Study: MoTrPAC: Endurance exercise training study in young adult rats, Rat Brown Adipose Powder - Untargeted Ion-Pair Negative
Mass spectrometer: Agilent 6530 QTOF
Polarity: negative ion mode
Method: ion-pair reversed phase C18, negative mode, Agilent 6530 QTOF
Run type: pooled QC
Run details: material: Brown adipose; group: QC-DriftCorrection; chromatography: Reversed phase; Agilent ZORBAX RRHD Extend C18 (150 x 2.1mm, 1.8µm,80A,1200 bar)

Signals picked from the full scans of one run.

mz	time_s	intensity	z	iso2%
716.139	358	5.4e3	-	-
101.026	358	4.7e3	-	-
288.999	358	4.1e3	-	-
242.035	358	3.5e3	-	-
448.817	358	3.1e3	-	-
590.093	358	2.9e3	-	-
285.024	358	2.5e3	-	-
276.863	358	2.4e3	-	-
510.859	359	5.7e3	-	-
544.798	359	4.9e3	-	-
642.776	359	3.7e3	-	-
836.097	359	3.0e3	-	-
608.836	359	2.9e3	-	-
420.804	359	2.5e3	-	-
842.738	360	9.8e3	-	-
428.849	360	9.1e3	-	-
728.796	360	8.7e3	-	-
446.821	360	6.9e3	-	-
762.733	360	5.9e3	-	-
664.756	360	4.1e3	-	-
860.709	360	4.1e3	-	-
322.827	360	3.8e3	-	-
980.667	360	3.5e3	-	-
198.919	360	3.4e3	-	-
800.003	360	3.1e3	-	-
764.731	360	3.1e3	-	-
346.297	360	3.1e3	-	-
611.145	360	2.7e3	1	-
956.682	360	2.7e3	-	-
320.827	360	2.5e3	-	-
826.772	360	2.5e3	-	-
546.795	360	2.3e3	-	-
316.828	360	2.3e3	-	-
862.706	360	2.2e3	-	-
388.066	361	4.2e3	-	-
882.691	361	3.7e3	-	-
330.873	361	2.6e3	-	-
848.753	362	3.7e3	-	-
962.696	362	3.7e3	-	-
290.089	362	3.2e3	-	-
132.900	363	1.0e4	-	-
434.864	363	8.1e3	-	-
750.777	363	6.8e3	-	-
646.784	363	6.6e3	-	-
864.720	363	5.5e3	-	-
652.800	363	5.5e3	-	-
99.926	363	4.3e3	-	-
766.742	363	3.4e3	-	-
984.681	363	2.3e3	-	-
456.011	364	1.0e4	1	75
548.808	364	4.2e3	-	-
336.887	364	2.8e3	-	-
450.830	364	2.8e3	-	-
137.892	365	8.2e3	-	-
70.946	366	1.1e4	-	-
270.796	369	3.6e3	-	-
155.866	370	3.5e3	-	-
957.970	371	5.9e3	-	-
153.869	372	4.8e3	-	-
436.943	372	4.4e3	1	61
472.007	373	2.2e3	1	-
476.959	374	5.7e3	-	-
498.940	374	2.9e3	-	-
72.943	375	9.9e3	-	-
378.981	375	7.3e3	-	-
758.969	375	5.1e3	1	-
736.988	375	3.8e3	-	-
1018.999	375	3.4e3	1	-
1039.111	377	6.0e3	1	20
1175.035	377	4.6e3	1	-
592.975	377	4.5e3	-	-
921.022	378	1.1e4	1	10
1077.061	378	8.1e3	1	12
78.959	378	7.5e3	-	-
199.001	378	7.0e3	-	-
316.981	378	6.8e3	-	-
915.007	378	6.4e3	1	-
899.040	378	6.3e3	1	-
654.977	378	6.0e3	1	9
341.025	378	5.9e3	-	-
557.003	378	5.0e3	1	-
660.993	378	4.9e3	1	-
1181.053	378	4.7e3	1	13
217.004	378	4.7e3	-	-
1197.018	378	4.4e3	1	-
598.993	378	4.2e3	-	-
1099.043	378	3.8e3	1	-
936.989	378	3.7e3	1	-
281.005	378	3.6e3	-	-
525.070	378	3.6e3	-	-
1105.057	378	3.3e3	1	-
943.003	378	2.8e3	1	-
318.978	378	2.8e3	-	-
220.983	378	2.8e3	-	-
839.013	378	2.8e3	-	-
160.962	378	2.5e3	-	-
1012.983	378	2.3e3	1	-
1034.964	378	2.3e3	-	-
236.948	378	2.3e3	-	-
59.015	379	2.5e3	-	-
647.030	383	2.7e3	-	-
128.035	386	1.1e4	-	-
419.048	387	8.1e3	1	-
313.052	387	6.9e3	-	-
406.318	387	3.7e3	1	-
325.007	387	3.3e3	-	-
410.047	387	2.3e3	-	-
531.062	387	2.2e3	-	-
483.048	388	6.6e3	1	-
346.990	388	5.4e3	-	-
477.033	388	5.2e3	-	-
437.022	388	3.9e3	-	-
425.066	388	2.9e3	-	-
240.049	388	2.7e3	-	-
404.973	388	2.3e3	-	-
451.049	388	2.3e3	-	-
277.024	389	9.1e3	-	-
982.994	389	6.8e3	-	-
359.027	389	5.4e3	-	-
389.038	389	5.2e3	-	-
314.980	389	4.7e3	-	-
426.993	389	4.4e3	-	-
444.963	389	2.5e3	-	-
459.004	389	2.3e3	-	-
1017.969	390	7.1e3	-	-
320.997	390	3.0e3	-	-
441.028	390	2.9e3	-	-
428.994	390	2.8e3	-	-
448.979	390	2.4e3	-	-
111.020	391	9.1e3	-	-
247.014	391	8.9e3	1	-
329.017	391	6.9e3	-	-
204.965	391	6.4e3	-	-
171.027	391	5.1e3	-	-
208.983	391	3.5e3	-	-
411.020	391	3.5e3	-	-
336.964	391	3.0e3	-	-
450.976	391	2.6e3	-	-
399.064	391	2.3e3	-	-
484.977	391	2.2e3	-	-
286.968	392	3.3e3	-	-
312.968	392	2.8e3	-	-
453.029	392	2.5e3	-	-
446.956	392	2.4e3	-	-
206.961	392	2.3e3	-	-
264.904	392	2.3e3	-	-
299.006	393	1.0e4	1	-
141.017	393	9.5e3	-	-
229.012	393	7.5e3	-	-
340.994	393	4.2e3	-	-
328.939	393	3.5e3	-	-
368.971	393	3.5e3	-	-
463.012	393	3.1e3	-	-
305.023	393	2.9e3	-	-
450.973	393	2.6e3	-	-
117.929	393	2.3e3	-	-
434.949	393	2.2e3	-	-
398.981	394	5.0e3	-	-
388.957	394	4.7e3	-	-
511.021	394	4.5e3	-	-
387.015	394	4.4e3	-	-
306.951	394	4.1e3	-	-
408.990	394	2.8e3	-	-
469.006	394	2.8e3	-	-
528.994	394	2.3e3	-	-
489.042	395	1.0e4	-	-
236.971	395	5.5e3	-	-
282.958	395	4.3e3	-	-
490.994	395	4.0e3	-	-
318.976	395	3.8e3	-	-
401.046	395	3.6e3	-	-
160.963	395	3.6e3	-	-
311.015	395	3.1e3	-	-
266.959	395	3.1e3	-	-
220.985	395	2.7e3	-	-
242.964	395	2.5e3	-	-
416.980	395	2.4e3	-	-
506.961	395	2.2e3	-	-
474.966	395	2.2e3	-	-
276.941	396	7.0e3	-	-
571.044	396	6.8e3	-	-
346.296	396	4.7e3	-	-
374.992	396	4.0e3	-	-
364.966	396	4.0e3	-	-
831.074	396	3.0e3	-	-
598.988	396	3.0e3	-	-
393.017	396	2.7e3	-	-
555.087	396	2.7e3	-	-
579.072	396	2.6e3	-	-
669.017	396	2.6e3	-	-
404.970	396	2.3e3	-	-
527.013	396	2.3e3	-	-
59.014	397	8.6e3	-	-
801.063	397	8.5e3	1	-
563.017	397	6.3e3	-	-
363.009	397	5.7e3	-	-
476.957	397	4.9e3	-	-
807.083	397	4.7e3	-	-
400.972	397	3.6e3	-	-
236.948	397	3.6e3	-	-
194.939	397	3.5e3	-	-
385.001	397	3.5e3	-	-
377.057	397	3.1e3	-	-
250.994	397	2.9e3	-	-
1083.074	397	2.8e3	-	-
542.982	397	2.7e3	-	-
287.024	397	2.5e3	-	-
578.980	397	2.3e3	-	-
230.966	397	2.3e3	-	-
475.022	397	2.2e3	-	-
234.976	398	1.1e4	1	-
281.005	398	1.1e4	-	-
547.054	398	9.0e3	-	-
316.980	398	8.4e3	-	-
200.955	398	8.0e3	-	-
660.995	398	7.1e3	-	-
639.010	398	7.0e3	-	-
438.994	398	6.3e3	-	-
823.047	398	6.1e3	1	-
190.973	398	5.9e3	-	-
943.006	398	4.6e3	-	-
921.020	398	4.3e3	-	-
398.941	398	4.1e3	-	-
374.960	398	3.8e3	-	-
557.004	398	3.5e3	-	-
645.027	398	3.5e3	-	-
829.066	398	3.3e3	-	-
412.954	398	3.3e3	-	-
758.969	398	3.3e3	-	-
498.939	398	3.2e3	-	-
504.999	398	2.9e3	-	-
667.012	398	2.5e3	-	-
1040.974	398	2.4e3	-	-
262.995	398	2.4e3	-	-
196.896	398	2.4e3	-	-
283.068	399	9.2e3	-	-
543.097	399	4.6e3	-	-
315.097	399	4.2e3	-	-
583.060	399	4.2e3	-	-
445.011	399	4.1e3	-	-
509.084	399	3.9e3	-	-
501.061	399	3.8e3	-	-
249.055	399	3.6e3	-	-
780.952	399	3.5e3	-	-
460.980	399	3.5e3	-	-
307.067	399	3.5e3	-	-
436.941	399	3.4e3	-	-
767.106	399	2.9e3	-	-
392.964	399	2.9e3	-	-
545.047	399	2.9e3	-	-
146.983	399	2.8e3	-	-
421.014	399	2.8e3	-	-
391.081	399	2.5e3	-	-
480.981	399	2.3e3	-	-
881.041	399	2.2e3	-	-
382.993	399	2.2e3	-	-
130.944	400	1.1e4	-	-
443.075	400	9.2e3	1	-
381.009	400	7.3e3	-	-
323.042	400	7.1e3	-	-
429.154	400	6.8e3	-	-
407.173	400	6.3e3	-	-
381.037	400	5.1e3	-	-
367.089	400	5.0e3	-	-
379.044	400	5.0e3	-	-
399.026	400	4.4e3	-	-
431.149	400	4.3e3	-	-
423.024	400	4.0e3	-	-
99.926	400	3.9e3	-	-
505.140	400	3.8e3	-	-
301.054	400	3.6e3	-	-
520.998	400	3.4e3	-	-
100.934	400	3.2e3	-	-
319.022	400	3.0e3	-	-
507.076	400	2.9e3	-	-
225.065	400	2.8e3	-	-
92.929	400	2.6e3	-	-
383.049	400	2.6e3	-	-
271.037	400	2.6e3	-	-
621.015	400	2.6e3	-	-
461.048	401	4.2e3	-	-
132.924	401	3.8e3	-	-
329.112	401	3.4e3	-	-
116.051	401	2.9e3	-	-
599.033	401	2.8e3	-	-
263.037	401	2.6e3	-	-
385.050	402	4.6e3	-	-
417.009	402	3.6e3	-	-
735.030	402	3.0e3	-	-
483.025	402	2.3e3	-	-
397.079	403	1.1e4	-	-
274.991	403	7.4e3	-	-
283.020	403	6.5e3	-	-
290.965	403	6.5e3	-	-
550.995	403	6.1e3	-	-
647.014	403	5.2e3	-	-
335.012	403	4.1e3	-	-
478.946	403	3.7e3	-	-
1028.985	403	2.9e3	-	-
514.981	403	2.9e3	-	-
399.073	403	2.3e3	-	-
585.057	403	2.2e3	-	-
819.028	404	1.1e4	1	-
268.978	404	9.9e3	-	-
328.996	404	8.9e3	1	-
713.048	404	6.2e3	-	-
1007.009	404	5.1e3	-	-
1013.024	404	5.0e3	-	-
752.994	404	5.0e3	1	-
844.957	404	4.2e3	-	-
813.013	404	4.0e3	-	-
420.922	404	4.0e3	-	-
641.000	404	3.7e3	-	-
834.994	404	3.7e3	-	-
437.056	404	3.6e3	-	-
850.971	404	3.1e3	-	-
885.062	404	3.0e3	-	-
672.942	404	3.0e3	-	-
408.966	404	2.6e3	-	-
932.974	404	2.4e3	-	-
603.047	404	2.4e3	-	-
1104.988	404	2.4e3	1	91
403.041	404	2.3e3	-	-
226.926	404	2.2e3	-	-
286.947	405	1.0e4	1	44
746.978	405	9.1e3	1	-
828.989	405	7.8e3	-	-
1179.019	405	6.9e3	1	20
574.965	405	6.3e3	-	-
1185.036	405	6.2e3	-	-
656.974	405	5.6e3	-	-
985.023	405	5.5e3	-	-
400.937	405	5.4e3	-	-
1022.984	405	5.3e3	1	46
1016.970	405	4.6e3	1	-
380.977	405	4.5e3	-	-
1079.057	405	4.3e3	-	-
458.962	405	3.6e3	-	-
1038.949	405	3.3e3	-	-
580.982	405	2.9e3	-	-
268.937	405	2.8e3	-	-
1118.999	405	2.6e3	-	-
496.917	405	2.6e3	-	-
636.930	405	2.5e3	-	-
840.945	405	2.3e3	-	-
570.954	406	1.1e4	1	44
634.993	406	1.0e4	-	-
914.981	406	8.5e3	-	-
742.968	406	8.2e3	1	47
1112.988	406	8.2e3	1	-
1108.977	406	7.4e3	-	-
925.006	406	7.3e3	1	-
250.973	406	6.2e3	-	-
470.900	406	5.6e3	-	-
650.959	406	4.6e3	-	-
1163.053	406	4.6e3	-	-
467.901	406	4.4e3	-	-
936.965	406	4.2e3	-	-
1110.985	406	4.1e3	-	-
916.992	406	4.0e3	-	-
468.901	406	4.0e3	-	-
822.972	406	4.0e3	-	-
940.974	406	3.8e3	-	-
592.937	406	3.8e3	-	-
1001.002	406	3.6e3	-	-
994.985	406	3.6e3	-	-
1194.996	406	3.6e3	1	60
1130.958	406	3.6e3	-	-
1188.984	406	3.4e3	1	-
938.969	406	3.2e3	-	-
1157.035	406	3.0e3	-	-
666.059	406	3.0e3	-	-
472.903	406	3.0e3	-	-
642.914	406	2.9e3	-	-
1083.986	406	2.9e3	-	-
466.905	406	2.9e3	-	-
363.032	406	2.9e3	-	-
640.915	406	2.3e3	-	-
1075.038	407	1.2e4	1	-
918.993	407	1.1e4	1	-
1069.021	407	1.1e4	1	-
178.884	407	4.7e3	-	-
764.950	407	3.5e3	-	-
308.929	407	2.7e3	-	-
298.887	407	2.3e3	-	-
504.984	408	3.4e3	-	-
560.002	408	2.6e3	-	-
502.988	409	7.0e3	-	-
482.102	409	3.5e3	-	-
435.021	410	1.1e4	-	-
373.023	410	1.0e4	1	-
332.969	410	6.9e3	-	-
506.999	410	6.5e3	-	-
524.970	410	5.0e3	-	-
265.003	410	4.6e3	-	-
437.017	410	4.4e3	-	-
352.956	410	4.2e3	-	-
1024.040	410	3.7e3	-	-
679.008	410	3.1e3	-	-
385.051	410	2.6e3	-	-
